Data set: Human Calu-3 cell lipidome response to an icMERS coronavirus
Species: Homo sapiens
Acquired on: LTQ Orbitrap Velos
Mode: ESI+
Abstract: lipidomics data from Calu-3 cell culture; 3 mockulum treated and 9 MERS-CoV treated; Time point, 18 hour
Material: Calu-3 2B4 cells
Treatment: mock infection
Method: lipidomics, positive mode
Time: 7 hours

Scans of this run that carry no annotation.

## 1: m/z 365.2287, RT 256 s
strong (>30%): 174.130 347.282
medium (5-30%): 156.049 213.160 232.196 277.248 290.814 302.068 307.114 348.335
weak (<5%): 185.203 219.118 261.192 263.202 293.280 320.229 329.283 354.123

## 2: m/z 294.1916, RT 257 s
strong (>30%): 276.263 277.207
medium (5-30%): 101.077 123.068 170.093 184.153 231.002 236.194 241.220 259.157
weak (<5%): 97.091 121.075 130.986 139.071 161.136 175.164 179.179 181.097 182.182 217.228 220.170 267.195

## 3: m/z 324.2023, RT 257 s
strong (>30%): 104.904 118.924 123.846 171.922 193.085 211.966 261.112

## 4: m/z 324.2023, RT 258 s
strong (>30%): 267.267 306.258 307.233
medium (5-30%): 137.153 181.186 193.120 209.105 237.220 251.125 252.107 253.319 260.263 263.273 264.324 265.207 266.204 272.164 273.246 288.291 289.231 290.272 308.243

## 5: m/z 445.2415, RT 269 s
strong (>30%): 181.041 195.044 253.124 311.205 313.185 371.199 385.249 429.147
medium (5-30%): 123.110 137.068 183.041 197.069 237.164 239.088 255.068 295.178 325.310 353.238 355.216 367.444 387.319 427.390

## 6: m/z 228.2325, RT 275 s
strong (>30%): 210.035 211.116
medium (5-30%): 99.060 102.068 112.006 116.001 127.948 128.968 181.122 182.111 184.049 186.188 193.138
weak (<5%): 111.071 155.075 171.155 191.933 200.021 213.054

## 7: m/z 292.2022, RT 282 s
strong (>30%): 274.177 275.158 292.205
medium (5-30%): 143.088 169.989 184.185 194.103 209.150 210.179 239.233 257.207 276.265
weak (<5%): 151.190 163.082 180.140 206.996 208.167 245.094

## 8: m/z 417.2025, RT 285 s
strong (>30%): 255.202 329.055 354.300 357.174 359.195 372.223 399.264 400.361 408.335
medium (5-30%): 126.086 140.005 181.193 191.101 211.126 245.189 269.185 297.187 300.066 320.809 335.100 369.116 409.371

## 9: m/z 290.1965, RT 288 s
strong (>30%): 273.185
medium (5-30%): 128.954 161.096 170.118 175.110 245.190 255.174
weak (<5%): 137.014 144.927 227.179 248.154 281.298

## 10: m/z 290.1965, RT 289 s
strong (>30%): 273.220
medium (5-30%): 127.073 169.061 170.059 171.081 227.068 245.176 255.245 272.194
weak (<5%): 149.087 163.136 209.119 216.208 237.248

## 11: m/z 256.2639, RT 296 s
strong (>30%): 238.157 239.114
medium (5-30%): 196.218 203.170 221.209 223.833 240.150
weak (<5%): 73.978 125.082 130.038 139.113 144.181 154.067 172.210 173.156 180.186 199.094 201.073

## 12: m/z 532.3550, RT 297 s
strong (>30%): 375.172 431.235
medium (5-30%): 487.298
weak (<5%): 94.997 128.954 319.109 532.359

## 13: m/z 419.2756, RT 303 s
strong (>30%): 275.136 361.326 374.415 401.279 402.302
medium (5-30%): 123.130 171.195 197.242 250.315 286.233 290.074 291.256 292.269 293.226 299.227 305.211 325.333 334.256 345.682 346.346 384.264 410.823

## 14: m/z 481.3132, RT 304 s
strong (>30%): 405.137 423.296
medium (5-30%): 157.043 164.969 179.107 215.102 369.231 387.289 396.103 397.173 403.071 421.321 422.281 463.262 463.994 472.480
weak (<5%): 311.009 316.331 325.204 371.380 437.109 454.881

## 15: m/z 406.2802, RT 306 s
strong (>30%): 304.145 343.248
medium (5-30%): 305.213 309.322 325.282 361.243 388.251 389.337
weak (<5%): 122.985 322.274 348.409

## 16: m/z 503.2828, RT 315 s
strong (>30%): 253.141 311.183 503.280
medium (5-30%): 128.954 181.083 195.100 197.115 239.126 297.169 313.202 369.226 371.210 429.247 443.298
weak (<5%): 110.104 149.165 167.853 248.796 289.870 331.246 372.017 383.240

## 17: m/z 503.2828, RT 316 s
strong (>30%): 195.083 253.116 311.238 371.287 429.340 443.440
medium (5-30%): 123.080 181.029 239.155 280.822 297.158 313.220 325.283 365.304 369.299 373.326 374.235 383.406 419.197 474.974 485.559 486.463

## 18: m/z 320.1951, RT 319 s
strong (>30%): 302.234 303.185
medium (5-30%): 98.933 115.107 123.086 125.084 139.017 143.129 157.113 163.120 167.116 185.233 227.079 237.178 245.096 249.211 251.193 263.100 264.215 285.156 304.218
weak (<5%): 235.001

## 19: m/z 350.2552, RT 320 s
strong (>30%): 250.217 292.327 332.265
medium (5-30%): 71.010 116.142 123.014 157.045 250.990 254.253 266.031 266.819 271.309 287.195 289.046 291.323 303.256 305.022 307.049 319.192 323.279 334.329 341.715

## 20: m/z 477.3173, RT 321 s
strong (>30%): 383.279 419.322 459.321 460.214 469.102
medium (5-30%): 251.140 257.225 285.000 291.295 292.187 334.292 341.701 357.378 361.187 367.352 401.139 417.216 418.016 420.030 434.760 445.463 461.872

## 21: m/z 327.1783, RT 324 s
strong (>30%): 98.984 253.141 327.178
medium (5-30%): 123.042 164.921 174.992 195.099 235.131 267.158
weak (<5%): 120.894 137.058 139.171 177.089 197.076 211.096 212.148 217.120 249.914 251.003 252.084 310.237

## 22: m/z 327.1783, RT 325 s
strong (>30%): 195.152 251.077 253.233 309.292
medium (5-30%): 123.024 137.084 175.051 177.117 217.122 221.169 235.208 239.204 249.141 267.197 271.240 295.187 310.292
weak (<5%): 169.042 207.054 269.190 283.152 290.343

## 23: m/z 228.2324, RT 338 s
strong (>30%): 193.110 211.125
medium (5-30%): 175.171 210.160
weak (<5%): 147.087

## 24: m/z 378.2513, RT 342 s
strong (>30%): 292.202 360.228
medium (5-30%): 277.155 332.233
weak (<5%): 128.954

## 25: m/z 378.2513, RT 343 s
strong (>30%): 292.142 360.280
medium (5-30%): 361.282
weak (<5%): 99.014 277.246 346.201

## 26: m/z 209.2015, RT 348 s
strong (>30%): 123.098 149.113 191.115
medium (5-30%): 135.092 151.075 163.159 167.109 173.090 181.194 192.095
weak (<5%): 87.027 109.125 112.984 121.107 139.084

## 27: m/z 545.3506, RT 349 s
strong (>30%): 255.185 281.318 295.287 313.288 327.171 353.293 364.147 413.342 439.402 455.344 457.280 460.168 469.166 471.288 485.283 487.313 500.783 511.374 527.291 528.453 536.875
medium (5-30%): 417.268

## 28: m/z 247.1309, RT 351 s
strong (>30%): 191.035 205.059 219.167 229.158
medium (5-30%): 121.054 123.133 124.120 125.035 135.143 148.985 151.091 163.153 165.093 173.102 177.148 187.096 189.085 201.224 217.120
weak (<5%): 119.054 132.968 172.168

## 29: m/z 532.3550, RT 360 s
strong (>30%): 375.172 431.235
medium (5-30%): 487.298
weak (<5%): 319.109 532.354

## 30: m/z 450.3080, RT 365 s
strong (>30%): 392.319 394.143 432.343
medium (5-30%): 123.027 155.062 181.132 185.063 348.340 365.211 369.272 372.250 387.293 390.023 391.188 393.323 395.174 405.199 406.270 433.196
weak (<5%): 415.346 419.931 434.234

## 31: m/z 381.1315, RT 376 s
strong (>30%): 336.266 363.255 381.137
medium (5-30%): 164.994 171.037 225.061 236.134 237.081 250.164 253.102 283.146 293.229 317.351 321.092 323.214 334.338 338.129 339.258 345.357 349.263 350.333 364.204

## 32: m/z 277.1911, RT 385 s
strong (>30%): 259.231 260.258 277.195
medium (5-30%): 135.084 149.066 165.134 193.211 203.146 205.152 207.103 217.191 219.197 221.216 231.198 235.241 241.239 242.219
weak (<5%): 95.125 122.991 161.197 194.184 249.229

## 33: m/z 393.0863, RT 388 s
strong (>30%): 293.202 337.050
medium (5-30%): 292.208 348.255 375.340
weak (<5%): 338.063

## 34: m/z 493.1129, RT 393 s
strong (>30%): 493.114
medium (5-30%): 102.128
weak (<5%): 115.849 240.250 292.199 430.944 482.182

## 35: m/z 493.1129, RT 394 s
strong (>30%): 293.214 348.059 392.263 393.242 433.352 448.982 474.318 475.394 485.125
medium (5-30%): 193.098 225.175 239.109 287.202 292.215 330.391 337.226 383.424 387.748 440.885 446.465 457.303 483.571

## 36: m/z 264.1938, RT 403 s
strong (>30%): 246.246 247.154
medium (5-30%): 113.084 123.091 125.033 133.074 135.181 149.063 150.135 151.055 177.079 180.015 201.157 202.210 205.140 206.138 218.213 219.235 222.183 229.159 232.244 236.218

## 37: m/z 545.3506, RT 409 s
strong (>30%): 237.294 295.260 311.285 369.419 389.378 395.338 425.382 429.137 469.420 471.484 485.346 487.363 500.961 527.245 528.482 536.961
medium (5-30%): 123.064 181.080 314.091 342.298 461.265 464.419

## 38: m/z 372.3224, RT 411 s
strong (>30%): 288.171 327.167
medium (5-30%): 112.854 118.075 128.953 140.121 187.096 269.957 302.076 318.024 334.236 355.162
weak (<5%): 96.900 104.949 148.195 226.082 243.266 273.921 302.162

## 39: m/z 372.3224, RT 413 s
strong (>30%): 288.163 327.278 354.290 355.259 356.191
medium (5-30%): 260.229 283.302 286.972 289.216 309.198 312.211 326.359 328.249 334.384 337.317
weak (<5%): 147.183 183.108 240.271 253.281 314.300 329.097 336.404

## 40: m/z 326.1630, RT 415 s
strong (>30%): 243.144 251.038 308.237 309.166
medium (5-30%): 137.164 183.017 239.197 252.246 266.144 267.203 268.303 281.280 290.294 294.344 304.797 311.358
weak (<5%): 170.192 175.132 244.174 280.255 285.069 291.316

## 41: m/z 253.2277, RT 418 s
strong (>30%): 235.113
medium (5-30%): 123.060 149.052 175.060 177.055 192.988 195.124 197.093 206.944 211.017 217.168 218.247 219.208 225.144 236.202 237.179
weak (<5%): 110.987 113.070 121.043 128.993 139.025 169.054

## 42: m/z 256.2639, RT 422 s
strong (>30%): 182.144 238.223 239.208
medium (5-30%): 197.058 211.207 215.180 224.090 228.141 240.182
weak (<5%): 122.996 138.045 151.064 166.133 172.080 184.126 185.014 195.023 196.038 198.987 208.249 212.240 214.251

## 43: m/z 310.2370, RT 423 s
strong (>30%): 310.235
medium (5-30%): 275.201 293.212
weak (<5%): 121.102 128.954 153.934 160.096 193.219 202.923 206.142 213.268 229.196 238.738 247.206 257.190 265.219 292.228 293.286

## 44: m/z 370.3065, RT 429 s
strong (>30%): 195.036 334.236
medium (5-30%): 93.996 114.154 115.989 116.969 286.096 317.689 365.743

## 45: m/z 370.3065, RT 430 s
strong (>30%): 334.305 352.349
medium (5-30%): 181.149 224.165 225.131 239.235 270.125 281.218 296.127 297.327 298.259 307.309 311.246 312.243 313.162 314.279 325.267 327.180 329.099 335.320 353.261 355.169

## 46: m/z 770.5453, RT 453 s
strong (>30%): 172.943 330.348 393.039 395.319 485.332 493.446 508.351 525.403 563.597 581.536 585.093 673.419 683.487 688.208 689.017 711.373 726.539 727.611 737.060 752.564 753.708 762.015

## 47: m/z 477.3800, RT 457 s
strong (>30%): 102.073 376.334 378.397
medium (5-30%): 377.284
weak (<5%): 459.345 460.393

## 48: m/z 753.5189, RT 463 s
strong (>30%): 376.260 377.263 378.267
medium (5-30%): 103.961 201.188 215.767 484.154
weak (<5%): 237.997 240.111 270.863 432.339 483.654 747.182

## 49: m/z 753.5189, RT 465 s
strong (>30%): 376.252 377.265 378.253

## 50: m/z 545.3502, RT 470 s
strong (>30%): 170.175 376.292 460.275 485.340 510.180 527.093 528.442
medium (5-30%): 215.158 298.252 308.200 325.274 328.337 346.229 413.462 415.199 425.244 457.452 475.457 486.887 501.085 503.332 515.164

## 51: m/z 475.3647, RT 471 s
strong (>30%): 100.112 376.260
medium (5-30%): 475.363

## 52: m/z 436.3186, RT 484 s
strong (>30%): 377.263 378.265 436.317
medium (5-30%): 92.867 128.100 128.954 134.992 141.837 149.014 168.111 194.018 200.092 218.093 251.878 271.267 327.915 349.988 376.263

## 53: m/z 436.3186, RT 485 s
strong (>30%): 377.342
medium (5-30%): 323.046 351.071 376.310 378.389 391.195 418.318 419.324
weak (<5%): 263.248 294.341 313.268 325.137 352.161 355.265 392.220

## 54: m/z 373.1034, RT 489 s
strong (>30%): 335.363 337.189 354.691 355.428 357.185
medium (5-30%): 135.168 149.132 155.138 163.085 210.259 213.083 241.140 273.201 285.138 288.164 313.161 313.981 323.174 327.156 328.359 329.179 341.292

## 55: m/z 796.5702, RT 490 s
strong (>30%): 398.464 399.301 678.289 733.341 734.123 751.920 755.329 778.348 779.320
medium (5-30%): 222.100 338.263 361.159 434.424 482.183 484.223 490.029 590.482 611.551 655.992 701.153 754.411 781.148

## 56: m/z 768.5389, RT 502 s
strong (>30%): 265.091 317.148 376.351 393.324 408.385 415.113 465.253 485.373 503.272 592.228 648.444 650.214 651.254 653.019 670.618 686.334 705.118 706.442 709.204 725.603 751.746
medium (5-30%): 708.327

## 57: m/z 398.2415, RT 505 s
strong (>30%): 380.287
medium (5-30%): 128.908 298.128 310.111 312.944 321.333 324.198 326.254 332.382 338.304 339.111 340.235 353.214 366.284 381.341
weak (<5%): 238.171 286.161 314.003 334.231 335.303

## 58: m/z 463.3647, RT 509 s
strong (>30%): 376.290 445.389 446.250
medium (5-30%): 284.274 294.280 309.378 365.194 377.933 405.384 407.240 418.371 427.325 428.323 450.959
weak (<5%): 233.183 234.121 348.274 379.333 401.209 417.385 431.342 437.071

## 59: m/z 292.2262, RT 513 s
strong (>30%): 274.222 275.217
medium (5-30%): 170.150 246.959 257.270
weak (<5%): 149.174 156.113 163.131 166.173 184.167 239.191

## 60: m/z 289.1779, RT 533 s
strong (>30%): 271.179
medium (5-30%): 80.946 89.063 106.026 106.947 120.979 149.096 163.172 188.962 191.081 219.188 227.155 228.222 229.177 231.153 233.066 243.213 244.223 253.184 257.185 261.208 272.279

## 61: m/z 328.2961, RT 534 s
strong (>30%): 206.193 251.009 253.084 310.256 311.340
medium (5-30%): 142.105 199.242 205.134 207.146 209.169 213.207 240.141 246.101 252.001 269.316 271.193 272.237 282.206 283.145 286.080 292.279 293.252

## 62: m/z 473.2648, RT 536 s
strong (>30%): 374.430 413.190 415.222 417.230 428.242 437.382 455.340 456.185
medium (5-30%): 212.129 277.129 290.149 312.133 352.706 354.169 356.139 367.090 385.005 399.148 411.167 429.169 438.308 464.372

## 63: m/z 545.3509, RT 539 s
strong (>30%): 316.260 373.459 406.716 413.360 425.041 444.801 450.270 460.918 469.309 485.352 487.215 527.229 528.423
medium (5-30%): 341.197 427.272 460.257 471.369 482.205 483.436 487.983 501.222 509.423
